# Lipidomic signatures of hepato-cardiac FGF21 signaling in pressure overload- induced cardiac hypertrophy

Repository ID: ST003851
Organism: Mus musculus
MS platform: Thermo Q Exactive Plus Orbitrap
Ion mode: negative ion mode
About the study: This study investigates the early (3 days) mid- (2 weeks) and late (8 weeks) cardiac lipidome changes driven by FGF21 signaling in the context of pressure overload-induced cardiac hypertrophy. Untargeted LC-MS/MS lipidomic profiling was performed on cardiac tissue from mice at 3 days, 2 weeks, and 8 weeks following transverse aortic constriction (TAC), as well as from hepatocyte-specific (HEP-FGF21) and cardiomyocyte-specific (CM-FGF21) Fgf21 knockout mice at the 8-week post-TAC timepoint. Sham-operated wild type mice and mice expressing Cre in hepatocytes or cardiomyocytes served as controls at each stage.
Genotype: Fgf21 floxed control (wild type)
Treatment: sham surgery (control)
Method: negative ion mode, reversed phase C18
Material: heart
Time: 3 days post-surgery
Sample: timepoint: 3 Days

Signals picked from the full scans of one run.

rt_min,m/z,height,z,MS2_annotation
7.99,895.4432,7.3e5,-,
7.99,849.4462,6.3e5,-,
7.99,845.4475,4.3e5,-,
8.04,159.9743,5.0e5,-,
8.04,258.9008,3.3e5,-,
8.07,776.5243,1.4e7,1,
8.07,899.5667,1.4e6,1,PI 39:4; C48H85O13P [M-H]-
8.07,779.5331,3.5e5,1,
8.08,825.5494,6.7e5,-,
8.11,840.5768,1.6e6,1,
8.11,876.4495,9.6e5,1,
8.12,740.5251,6.5e6,1,PE 36:3; C41H76NO8P [M-H]-
8.12,824.5458,1.2e6,-,
8.12,840.4497,5.4e5,1,
8.18,772.5301,9.1e7,1,C45H75NO7P-
8.18,872.4550,9.6e6,1,
8.19,870.4608,5.2e5,1,
8.20,258.9009,4.4e5,-,
8.21,802.5405,7.4e5,1,C46H77NO8P-
8.21,159.9744,5.3e5,-,
8.23,921.4592,1.0e6,1,
8.24,200.8580,1.4e6,-,
8.24,866.5930,6.2e5,1,
8.26,836.5468,4.6e5,-,
8.26,201.8582,3.4e5,-,
8.27,158.9742,4.2e6,-,
8.28,812.5463,8.7e5,1,
8.35,786.5667,2.4e6,1,C43H81NO9P-
8.36,764.5252,6.7e6,1,PE 38:5; C43H76NO8P [M-H]-
8.36,748.5302,6.4e6,1,
8.36,812.5826,1.1e6,1,
8.37,761.5351,4.8e5,-,PG 35:1; C41H79O10P [M-H]-
8.40,186.1027,4.8e5,-,
8.46,838.5980,3.9e6,1,
8.46,816.5776,2.4e6,1,PC 35:2; C43H82NO8P [M+HCOO]-
8.46,848.5823,8.8e5,1,
8.53,1027.5228,4.1e5,-,
8.55,854.5932,1.0e6,1,PC 38:4; C46H84NO8P [M+HCOO]-
8.56,818.5703,8.6e5,-,
8.56,775.5494,7.8e5,1,
